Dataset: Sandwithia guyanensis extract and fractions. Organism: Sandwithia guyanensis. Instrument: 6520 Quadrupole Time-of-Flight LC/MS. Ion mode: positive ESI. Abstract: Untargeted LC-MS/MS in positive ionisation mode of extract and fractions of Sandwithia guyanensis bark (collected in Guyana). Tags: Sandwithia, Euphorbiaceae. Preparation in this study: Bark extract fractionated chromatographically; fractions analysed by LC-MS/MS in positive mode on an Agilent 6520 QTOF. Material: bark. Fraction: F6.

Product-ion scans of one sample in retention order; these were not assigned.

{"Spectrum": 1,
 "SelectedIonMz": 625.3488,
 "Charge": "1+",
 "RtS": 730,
 "mz_values": [95.0858, 119.0843, 175.1123, 191.0705, 213.1282, 213.1582, 215.1064, 239.1063, 269.1529, 279.1733, 281.1537, 285.1500, 297.1846, 299.1617, 311.1667, 313.1809, 323.1648, 331.1706],
 "intensity_values": [70.4, 56.4, 76.9, 52.7, 69.4, 67.9, 69.8, 57.5, 100.0, 58.9, 75.7, 58.2, 71.7, 73.4, 59.0, 73.1, 50.5, 49.8]}

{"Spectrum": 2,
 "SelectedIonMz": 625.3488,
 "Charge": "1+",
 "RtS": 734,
 "mz_values": [44.0566, 121.0998, 182.1086, 187.1120, 211.1112, 217.0846, 219.1338, 225.1240, 226.0973, 240.1107, 251.1439, 281.1508, 327.1566, 329.1510, 437.2033, 522.2693, 590.3302, 625.3543],
 "intensity_values": [62.4, 75.6, 95.8, 56.6, 82.6, 100.0, 83.2, 57.0, 76.4, 59.4, 91.8, 85.4, 56.3, 53.4, 65.2, 64.2, 85.1, 71.6]}

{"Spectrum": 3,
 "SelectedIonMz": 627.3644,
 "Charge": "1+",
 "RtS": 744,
 "mz_values": [69.0699, 121.1009, 135.1152, 159.0777, 161.0967, 187.1113, 201.0912, 217.1212, 225.1277, 228.1443, 229.1169, 239.1045, 243.1749, 253.1190, 259.1330, 295.1687, 297.1837, 299.2011],
 "intensity_values": [100.0, 59.3, 61.1, 50.2, 76.7, 41.8, 63.8, 67.7, 85.8, 52.0, 53.0, 45.8, 43.7, 49.3, 41.8, 71.9, 56.4, 50.5]}

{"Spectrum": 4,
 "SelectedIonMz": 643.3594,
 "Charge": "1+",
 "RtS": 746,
 "mz_values": [105.0707, 123.1172, 173.1332, 203.0708, 203.1083, 213.0914, 215.1062, 233.0951, 241.1197, 245.1545, 253.1210, 253.1612, 263.1841, 285.1861, 311.1667, 313.1784, 451.2658, 579.3461],
 "intensity_values": [100.0, 68.8, 80.1, 67.6, 53.0, 57.6, 64.6, 52.5, 60.3, 66.6, 52.6, 82.9, 52.0, 79.6, 55.8, 78.4, 68.0, 56.3]}

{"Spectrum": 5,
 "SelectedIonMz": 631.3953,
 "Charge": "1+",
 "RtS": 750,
 "mz_values": [123.1145, 151.0735, 189.0890, 201.1259, 203.1059, 211.1452, 213.1269, 229.1215, 231.1369, 239.1413, 241.1566, 253.1928, 257.1522, 269.1885, 279.1761, 297.1839, 299.1992, 315.1935],
 "intensity_values": [50.9, 27.2, 21.8, 23.2, 21.7, 23.7, 30.2, 26.2, 57.3, 23.6, 26.7, 22.6, 21.4, 24.8, 23.8, 71.3, 100.0, 43.7]}

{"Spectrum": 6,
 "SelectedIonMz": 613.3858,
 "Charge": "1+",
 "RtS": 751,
 "mz_values": [69.0684, 95.0844, 123.1146, 163.1458, 195.1167, 201.1259, 211.1463, 213.1267, 227.1429, 229.1212, 231.1369, 239.1421, 241.1930, 253.1584, 281.1889, 297.1831, 315.1942, 585.3591],
 "intensity_values": [30.5, 62.0, 45.1, 41.8, 34.0, 55.5, 67.0, 99.4, 39.9, 32.1, 48.6, 49.3, 29.5, 57.2, 52.2, 100.0, 31.8, 99.3]}

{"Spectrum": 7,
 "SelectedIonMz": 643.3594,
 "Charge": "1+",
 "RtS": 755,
 "mz_values": [69.0326, 95.0833, 123.1153, 133.0999, 135.1174, 149.0942, 159.0802, 187.1120, 189.0874, 215.1398, 227.1073, 243.1364, 303.1653, 305.1905, 374.1837, 561.3303, 625.3490, 643.3597],
 "intensity_values": [49.8, 48.1, 79.6, 36.7, 80.5, 55.3, 64.7, 100.0, 39.2, 37.1, 39.4, 50.6, 43.6, 52.9, 44.1, 44.2, 59.7, 66.6]}

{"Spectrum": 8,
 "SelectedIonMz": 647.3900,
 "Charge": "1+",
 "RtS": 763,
 "mz_values": [69.0677, 83.0863, 85.0274, 106.0757, 125.0591, 135.1145, 159.1151, 177.0898, 201.1289, 211.1445, 213.1259, 217.1221, 219.1326, 221.1316, 273.1852, 279.1721, 297.1858, 315.1893],
 "intensity_values": [66.0, 66.8, 37.4, 37.5, 35.4, 44.8, 52.9, 41.7, 71.7, 100.0, 39.2, 35.5, 57.7, 40.1, 61.3, 56.7, 58.3, 52.6]}

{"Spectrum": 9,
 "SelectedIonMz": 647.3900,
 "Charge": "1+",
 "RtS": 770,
 "mz_values": [69.0696, 121.1034, 124.0810, 149.1310, 165.1256, 185.0930, 193.1575, 201.1280, 219.1389, 237.1606, 239.1425, 247.0938, 255.1696, 271.1987, 280.1504, 297.1834, 299.1997, 313.1776],
 "intensity_values": [43.8, 100.0, 49.8, 36.6, 43.3, 40.6, 39.3, 42.6, 68.6, 41.8, 42.4, 37.7, 38.6, 45.3, 51.4, 80.3, 47.5, 69.0]}

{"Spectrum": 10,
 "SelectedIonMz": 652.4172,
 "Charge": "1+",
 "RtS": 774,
 "mz_values": [115.0742, 137.0592, 174.1000, 175.0794, 177.0914, 187.1103, 189.0915, 191.1056, 199.1099, 211.1103, 227.1063, 227.1412, 241.1221, 249.1098, 269.1514, 287.1646, 301.1794, 319.1900],
 "intensity_values": [61.9, 68.5, 15.7, 24.4, 94.0, 13.6, 38.8, 56.2, 17.3, 13.4, 100.0, 25.0, 21.0, 18.6, 39.1, 26.8, 38.2, 62.6]}

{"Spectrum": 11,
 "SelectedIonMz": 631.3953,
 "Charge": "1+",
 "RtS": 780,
 "mz_values": [55.0524, 91.0531, 107.0846, 119.0841, 121.0638, 147.1167, 161.1314, 191.1456, 195.0341, 203.1420, 214.1346, 245.1534, 269.1925, 279.1733, 283.1310, 283.1689, 297.1871, 299.1978],
 "intensity_values": [42.3, 36.2, 38.8, 41.6, 65.4, 35.5, 70.0, 57.7, 34.3, 34.7, 35.3, 43.4, 32.9, 42.1, 42.3, 37.1, 32.9, 100.0]}

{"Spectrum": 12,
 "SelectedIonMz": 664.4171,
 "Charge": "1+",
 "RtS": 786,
 "mz_values": [109.0983, 123.0418, 177.0902, 179.0688, 179.1017, 199.1057, 203.1007, 239.1387, 241.1547, 255.1703, 255.2088, 259.1319, 259.1680, 269.1889, 291.1985, 296.1714, 297.1855, 315.1950],
 "intensity_values": [26.2, 30.8, 26.6, 24.4, 21.1, 23.5, 20.8, 34.7, 25.9, 24.0, 26.4, 55.5, 48.7, 94.6, 21.7, 21.4, 42.2, 100.0]}

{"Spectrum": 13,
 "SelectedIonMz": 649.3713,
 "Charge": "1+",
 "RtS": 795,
 "mz_values": [81.0671, 93.0668, 107.0820, 109.0967, 119.0837, 161.1303, 163.1456, 181.0476, 191.1395, 207.1125, 209.0944, 209.1544, 313.1768, 315.1906, 405.2039, 613.3469, 631.3611, 649.3677],
 "intensity_values": [39.2, 43.1, 64.0, 68.2, 50.4, 50.2, 51.5, 62.8, 39.5, 43.6, 46.5, 60.4, 38.3, 70.1, 79.2, 64.2, 51.9, 100.0]}

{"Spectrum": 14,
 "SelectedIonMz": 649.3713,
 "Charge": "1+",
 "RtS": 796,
 "mz_values": [69.0344, 93.0692, 133.0999, 135.0863, 135.1172, 147.0811, 173.0929, 191.1033, 191.1438, 215.1093, 222.1376, 231.1013, 239.1422, 243.1360, 299.2015, 313.1460, 337.1788, 495.2259],
 "intensity_values": [100.0, 45.5, 94.2, 45.6, 87.2, 55.3, 46.4, 89.4, 54.7, 57.2, 46.4, 54.6, 91.2, 51.7, 65.4, 55.2, 48.4, 55.0]}

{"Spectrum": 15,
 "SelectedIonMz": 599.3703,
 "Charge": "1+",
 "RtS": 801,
 "mz_values": [69.0678, 81.0681, 93.0664, 95.0832, 107.0836, 109.0990, 121.0992, 135.1146, 197.1298, 309.1068, 371.2346, 467.2576, 485.2673, 503.2802, 517.2882, 563.3494, 581.3600, 599.3728],
 "intensity_values": [51.0, 35.6, 36.6, 43.6, 53.3, 51.7, 54.7, 100.0, 42.4, 37.7, 31.5, 46.0, 74.9, 56.1, 40.0, 47.8, 74.8, 53.4]}

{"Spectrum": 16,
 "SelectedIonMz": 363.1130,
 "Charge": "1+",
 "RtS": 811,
 "mz_values": [105.0686, 107.0839, 115.0526, 129.0690, 138.9922, 165.0687, 166.0767, 167.0850, 178.0761, 179.0842, 180.0883, 189.0690, 191.0850, 192.0927, 203.0836, 204.0895, 205.1017, 207.1159],
 "intensity_values": [3.3, 4.0, 6.1, 4.3, 2.8, 30.6, 23.3, 4.3, 58.6, 72.0, 3.1, 3.5, 40.3, 56.6, 2.5, 2.1, 10.1, 100.0]}

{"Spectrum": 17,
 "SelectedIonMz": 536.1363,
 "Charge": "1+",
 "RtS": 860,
 "mz_values": [138.9941, 139.0312, 153.0900, 165.0684, 178.0760, 179.0845, 205.1004, 207.1168, 208.1178, 345.1044, 363.1147],
 "intensity_values": [3.7, 2.9, 2.0, 2.5, 2.4, 10.9, 5.9, 100.0, 4.7, 6.4, 17.1]}

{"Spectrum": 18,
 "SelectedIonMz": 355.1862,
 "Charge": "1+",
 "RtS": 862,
 "mz_values": [44.9480, 67.0525, 73.0471, 81.0706, 81.0986, 192.0903, 192.1232, 213.0893, 227.1695, 263.9670, 266.9950, 297.1003, 299.9466, 313.1751, 341.9594, 349.6932],
 "intensity_values": [30.3, 61.1, 100.0, 91.9, 4.9, 59.3, 5.3, 6.8, 19.1, 10.4, 15.0, 4.6, 14.6, 28.5, 6.8, 16.0]}

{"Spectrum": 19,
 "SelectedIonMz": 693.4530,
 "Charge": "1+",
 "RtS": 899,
 "mz_values": [97.1007, 109.1028, 121.0991, 164.1145, 171.0986, 193.0835, 211.0945, 215.1761, 259.0939, 267.1631, 309.1471, 372.2465, 437.2135, 457.2319, 505.2694, 505.3494, 506.3495, 693.4534],
 "intensity_values": [3.9, 3.2, 4.2, 4.9, 4.8, 2.0, 7.6, 2.4, 4.9, 2.2, 2.5, 3.3, 10.7, 2.6, 1.6, 15.8, 1.7, 100.0]}

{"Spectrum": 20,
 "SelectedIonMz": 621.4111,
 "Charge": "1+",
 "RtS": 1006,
 "mz_values": [57.0692, 165.0908, 166.0692, 193.0469, 211.1097, 219.0304, 219.0672, 269.1544, 297.1060, 309.1843, 311.1221, 325.1061, 339.1220, 343.1169, 344.1206, 355.1136, 366.1397, 603.3984],
 "intensity_values": [11.6, 13.6, 5.0, 16.3, 5.9, 6.2, 5.8, 5.9, 5.8, 4.8, 5.3, 9.6, 21.9, 100.0, 5.4, 5.7, 5.2, 5.6]}

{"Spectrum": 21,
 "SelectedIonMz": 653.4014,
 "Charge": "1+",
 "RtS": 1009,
 "mz_values": [71.0489, 239.1070, 257.1212, 281.1148, 291.0992, 294.1183, 299.1296, 309.1146, 310.1123, 311.0908, 311.2674, 327.1234, 328.1255, 351.1223, 369.1307, 411.3611, 563.3798, 575.3719],
 "intensity_values": [3.7, 8.7, 3.1, 10.0, 3.2, 2.5, 3.7, 32.4, 3.1, 11.1, 4.9, 100.0, 3.9, 2.5, 2.3, 4.3, 2.4, 2.6]}

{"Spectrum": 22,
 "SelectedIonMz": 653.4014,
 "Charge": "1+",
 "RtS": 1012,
 "mz_values": [148.0620, 167.0802, 196.0852, 227.1402, 234.1533, 239.1071, 281.1170, 309.1122, 309.8261, 310.1098, 311.0937, 327.1224, 327.9358, 361.2498, 369.1328, 407.2855, 411.3596, 557.3684],
 "intensity_values": [5.5, 2.5, 3.9, 9.9, 10.7, 5.3, 7.2, 24.0, 2.7, 3.3, 11.9, 100.0, 3.4, 3.3, 11.4, 2.1, 12.1, 6.4]}

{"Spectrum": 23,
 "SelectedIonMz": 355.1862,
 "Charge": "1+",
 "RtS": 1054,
 "mz_values": [53.0111, 60.0511, 107.0851, 109.1004, 113.8980, 157.1978, 173.0572, 233.1856, 233.2367, 285.1455, 345.0712, 355.1857],
 "intensity_values": [22.0, 80.5, 57.8, 35.3, 58.9, 23.0, 75.1, 100.0, 5.8, 90.3, 8.9, 62.4]}

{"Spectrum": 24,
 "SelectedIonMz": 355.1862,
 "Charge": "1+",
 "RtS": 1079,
 "mz_values": [45.0350, 45.0623, 249.2037, 253.0294, 253.1546, 265.0824, 318.1905, 355.1848],
 "intensity_values": [100.0, 4.3, 13.7, 7.4, 17.9, 5.0, 30.7, 88.2]}

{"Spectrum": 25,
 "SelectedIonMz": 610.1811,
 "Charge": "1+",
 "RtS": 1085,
 "mz_values": [73.0463, 147.0635, 175.1130, 181.0826, 221.0858, 222.0842, 227.1968, 266.9986, 281.0518, 309.3275, 326.9661, 327.3372, 355.0710, 356.0706, 400.9552, 400.9845, 415.0375, 509.3586],
 "intensity_values": [100.0, 4.6, 4.3, 6.0, 30.6, 3.9, 10.4, 33.5, 13.0, 5.3, 8.9, 4.1, 94.5, 15.0, 6.1, 13.3, 6.5, 3.8]}

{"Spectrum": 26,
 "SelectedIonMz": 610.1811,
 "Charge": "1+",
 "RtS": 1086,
 "mz_values": [73.0479, 147.0646, 207.0293, 221.0849, 222.0855, 266.9999, 281.0522, 281.3215, 326.9661, 327.7111, 327.9684, 341.0164, 355.0699, 356.0666, 371.0921, 400.9863, 415.0351, 489.0499],
 "intensity_values": [100.0, 26.0, 12.9, 35.7, 3.4, 52.0, 59.7, 4.9, 13.0, 3.4, 14.8, 6.0, 77.3, 13.1, 3.9, 39.1, 23.2, 4.7]}

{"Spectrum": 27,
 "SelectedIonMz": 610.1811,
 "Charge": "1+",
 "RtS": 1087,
 "mz_values": [71.0839, 73.0470, 147.0659, 205.0576, 221.0863, 223.0622, 266.9992, 281.0518, 295.1065, 326.9671, 326.9865, 355.0710, 385.9469, 400.9830, 415.0381, 426.8424, 426.9355, 489.0537],
 "intensity_values": [2.8, 100.0, 48.9, 2.2, 26.7, 2.3, 49.2, 32.9, 2.7, 3.7, 3.5, 68.8, 2.5, 18.1, 10.9, 7.1, 2.5, 2.1]}

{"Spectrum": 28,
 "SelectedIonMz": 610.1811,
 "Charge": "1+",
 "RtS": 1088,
 "mz_values": [45.0159, 59.0504, 73.0471, 89.0609, 147.0660, 221.0851, 267.0031, 281.0508, 297.2724, 327.9860, 341.0162, 354.7840, 355.0706, 384.9560, 400.9845, 415.0336, 416.0324, 489.0555],
 "intensity_values": [3.0, 5.7, 69.5, 2.3, 40.4, 63.5, 28.0, 40.4, 2.9, 2.6, 3.7, 2.3, 100.0, 2.2, 15.9, 3.5, 2.4, 4.7]}

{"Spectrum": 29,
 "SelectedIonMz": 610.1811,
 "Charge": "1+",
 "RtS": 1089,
 "mz_values": [73.0470, 74.0450, 115.1114, 147.0657, 207.0341, 221.0842, 250.9654, 266.9988, 267.9988, 281.0517, 326.9636, 341.0113, 355.0703, 356.0709, 356.1273, 400.9866, 415.0342, 489.0565],
 "intensity_values": [41.9, 2.2, 5.2, 37.7, 6.9, 36.6, 3.9, 56.4, 3.5, 43.9, 5.6, 2.4, 100.0, 6.1, 2.1, 19.3, 11.7, 7.6]}

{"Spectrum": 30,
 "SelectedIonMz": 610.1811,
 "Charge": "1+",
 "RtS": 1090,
 "mz_values": [73.0468, 147.0663, 149.1306, 207.0304, 221.0856, 222.0860, 265.0179, 267.0002, 281.0520, 282.0528, 326.9655, 355.0713, 356.0671, 399.0053, 400.9851, 415.0378, 489.0487, 490.0532],
 "intensity_values": [85.1, 51.3, 3.2, 6.8, 57.0, 2.3, 6.2, 48.8, 36.6, 3.1, 13.4, 100.0, 11.1, 2.7, 22.9, 8.0, 3.7, 2.2]}
